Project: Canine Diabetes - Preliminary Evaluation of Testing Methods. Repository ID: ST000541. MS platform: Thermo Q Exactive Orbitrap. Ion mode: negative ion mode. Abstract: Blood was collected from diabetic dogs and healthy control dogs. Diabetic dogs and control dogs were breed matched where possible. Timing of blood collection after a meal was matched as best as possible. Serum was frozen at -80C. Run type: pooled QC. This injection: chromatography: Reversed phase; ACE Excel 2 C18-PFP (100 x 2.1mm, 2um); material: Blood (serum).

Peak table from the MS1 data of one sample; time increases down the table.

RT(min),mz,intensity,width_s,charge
8.37,102.9566,4.6e5,33,-
8.37,158.9786,1.8e5,45,-
8.37,274.1118,1.2e5,2,-
8.37,165.0667,9.8e4,3,-
8.38,137.0244,1.1e5,2,-
8.40,275.1135,1.4e5,2,-
8.40,261.1339,2.1e5,2,1
8.40,129.9758,1.3e5,13,-
8.40,153.0192,2.0e5,2,-
8.41,243.1236,7.1e5,2,1
8.41,123.0817,1.6e5,2,1
8.41,311.0282,1.1e5,3,-
8.41,162.9823,1.1e5,121,-
8.41,321.0566,7.2e5,2,1
8.41,371.1709,7.1e5,2,1
8.41,455.1236,4.4e5,2,1
8.41,383.0270,3.8e5,3,1
8.41,164.8362,2.9e5,3,-
8.41,172.8678,2.5e5,2,-
8.41,523.1110,1.7e5,2,1
8.41,271.0699,1.4e5,2,-
8.41,471.0959,1.4e5,2,1
8.41,128.8780,1.1e5,2,-
8.41,389.0441,1.1e5,2,1
8.41,461.1399,9.8e4,2,-
8.41,203.0826,6.9e5,2,1
8.41,310.9546,5.7e5,2,1
8.41,176.0718,4.0e5,2,1
8.41,170.8710,3.8e5,2,-
8.41,320.9832,3.0e5,2,1
8.41,305.0110,2.2e5,3,1
8.41,104.9537,2.0e5,33,-
8.41,132.0819,1.9e5,2,1
8.41,126.8810,1.9e5,2,-
8.41,113.9889,1.8e5,118,-
8.41,164.9570,1.5e5,33,-
8.41,167.0714,1.4e5,2,-
8.41,135.9710,1.2e5,41,-
8.42,331.0120,3.4e5,2,1
8.42,429.1587,1.1e5,3,1
8.42,222.0413,1.0e5,2,-
8.42,202.1084,6.9e5,2,1
8.42,243.0400,1.3e5,3,-
8.44,277.1556,1.1e5,2,1
8.44,92.0250,1.3e5,9,-
8.45,190.0510,1.2e5,2,-
8.45,295.9570,1.9e5,2,1
8.46,253.1057,6.1e5,2,1
8.46,315.0763,1.3e5,2,1
8.47,92.0250,1.4e5,8,-
8.47,241.1081,1.3e5,2,1
8.47,215.0924,3.5e5,3,1
8.47,304.9140,1.2e5,5,-
8.47,140.9862,9.8e4,60,-
8.48,255.1350,1.6e5,2,1
8.48,242.9433,5.2e5,8,1
8.49,183.0661,1.3e5,2,1
8.50,159.1026,3.0e5,2,1
8.50,259.0277,1.0e5,2,-
8.50,172.8679,1.0e5,3,-
8.51,92.0066,2.3e5,18,-
8.51,316.0348,5.9e5,2,-
8.51,114.0195,5.3e5,2,1
8.51,290.0411,4.4e5,2,1
8.51,322.0517,3.9e5,3,1
8.51,384.0226,1.8e5,2,-
8.51,362.0407,1.5e5,2,1
8.51,275.1038,1.5e5,2,1
8.51,257.9339,1.3e5,3,-
8.51,158.8468,1.2e5,2,-
8.51,115.0034,6.8e5,2,1
8.51,487.1546,5.6e5,2,1
8.51,509.1358,1.0e5,2,-
8.52,157.0870,2.5e5,3,1
8.52,71.0130,1.3e5,2,-
8.52,253.0846,2.9e5,2,1
8.52,353.0827,1.1e5,2,-
8.52,97.0655,1.1e5,2,-
8.52,159.0661,1.0e5,2,-
8.52,170.8334,9.9e4,2,-
8.52,243.0330,2.7e5,4,1
8.52,347.0661,2.2e5,2,1
8.52,243.1236,1.5e5,2,1
8.52,201.1131,1.1e5,3,-
8.53,361.2234,1.5e5,2,1
8.53,208.0613,1.4e5,2,-
8.53,145.0871,1.3e5,3,1
8.54,123.0447,1.9e5,4,-
8.54,192.0667,1.1e5,2,-
8.54,270.9892,9.7e4,3,-
8.55,121.0296,8.0e5,2,1
8.55,212.0022,8.1e5,4,1
8.55,107.0500,3.0e5,2,1
8.56,111.0815,5.8e5,2,-
8.56,231.0405,3.2e5,2,1
8.56,273.0066,2.5e5,2,1
8.56,271.0585,1.9e5,2,-
8.56,247.0054,1.7e5,3,-
8.56,240.9810,1.3e5,3,-
8.56,385.1178,7.1e5,1,1
8.56,263.0512,5.8e5,3,1
8.56,209.0584,5.6e5,2,1
8.56,391.1351,4.9e5,1,1
8.56,407.0998,3.0e5,2,1
8.56,173.3195,2.8e5,1,-
8.56,262.9780,1.4e5,2,-
8.56,401.0906,1.1e5,1,-
8.56,413.1174,1.1e5,2,-
8.56,325.0214,2.5e5,3,1
8.56,241.0693,2.4e5,2,1
8.56,172.8407,1.9e5,1,-
8.56,253.0222,1.6e5,3,-
8.57,215.0922,3.0e5,2,1
8.57,175.0973,1.2e5,14,-
8.58,372.1119,1.9e5,2,1
8.59,197.0818,4.5e5,2,1
8.60,336.0723,1.0e5,2,1
8.60,310.9309,9.9e4,3,-
8.60,180.8997,9.8e4,4,-
8.60,79.9564,1.2e5,1,-
8.60,248.9600,1.4e5,4,-
8.61,285.0954,6.0e5,2,1
8.61,271.9845,1.8e5,2,1
8.61,347.0656,1.6e5,2,1
8.61,253.0846,1.1e5,2,-
8.62,247.0825,1.4e5,2,-
8.62,277.1552,1.1e5,2,-
8.63,244.9657,6.0e5,6,1
8.63,187.2741,3.8e5,3,-
8.63,170.8330,1.8e5,4,-
8.63,186.7446,1.4e5,3,-
8.64,231.1235,3.3e5,2,-
8.64,317.9685,1.9e5,5,-
8.64,166.8335,3.9e5,3,-
8.64,187.8600,2.7e5,3,-
8.64,361.2229,2.0e5,2,-
8.64,171.9825,1.5e5,4,-
8.65,420.0791,7.4e5,3,1
8.65,245.0482,4.1e5,3,-
8.65,92.0066,2.3e5,9,-
8.65,92.0250,2.1e5,26,-
8.65,259.8158,1.2e5,2,-
8.65,474.9469,1.2e5,2,-
8.65,158.8465,6.8e5,3,-
8.65,255.8220,2.5e5,2,-
8.65,193.8144,2.1e5,2,-
8.65,464.9902,2.1e5,4,-
8.65,406.0642,1.7e5,2,-
8.65,422.0586,1.0e5,2,-
8.65,392.0480,4.6e5,3,1
8.65,458.9742,4.6e5,3,1
8.65,201.8025,3.5e5,2,-
8.65,257.8183,2.7e5,2,-
8.65,189.8577,2.1e5,3,-
8.65,312.8802,1.3e5,2,-
8.65,198.8077,1.1e5,1,-
8.65,314.8762,9.8e4,1,-
8.66,600.9833,2.1e5,3,1
8.66,436.0737,1.8e5,3,-
8.66,607.0014,1.6e5,3,-
8.66,526.9623,1.2e5,4,-
8.66,81.9520,9.7e4,2,-
8.66,106.0409,2.9e5,31,-
8.66,384.9520,2.6e5,5,-
8.66,332.9368,2.4e5,5,-
8.66,192.0660,7.4e5,2,1
8.66,398.9987,3.9e5,4,1
8.66,256.9889,1.8e5,5,-
8.67,93.0075,1.2e5,47,-
8.67,238.8581,1.1e5,4,-
8.67,306.9366,1.4e5,5,-
8.68,246.9628,2.3e5,6,-
8.68,172.8316,1.0e5,2,-
8.69,187.0767,3.3e5,1,-
8.69,159.1026,3.8e5,2,1
8.69,322.9816,5.0e5,7,1
8.70,194.0817,1.8e5,2,-
8.70,271.9845,1.8e5,4,-
8.71,145.0869,1.1e5,3,-
8.71,361.2231,6.1e5,3,1
8.71,241.0173,2.4e5,3,1
8.72,259.1184,4.3e5,2,1
8.72,275.1500,4.4e5,2,1
8.72,304.9136,1.2e5,4,-
8.72,310.9307,1.1e5,4,-
8.72,190.0508,1.1e5,3,1
8.73,261.1346,1.1e5,2,1
8.74,233.0428,2.7e5,3,1
8.74,255.1239,2.6e5,2,1
8.74,71.0489,1.3e5,1,-
8.75,229.1080,1.4e5,3,-
8.75,228.9938,1.0e5,15,-
8.75,182.9885,3.5e5,21,-
8.75,217.4428,1.7e5,1,-
8.75,481.2649,1.1e5,2,1
8.75,525.1931,2.3e5,2,1
8.75,315.0843,1.3e5,2,-
8.75,172.8680,1.2e5,2,-
8.75,427.1039,1.0e5,2,-
8.76,263.1135,5.3e5,2,1
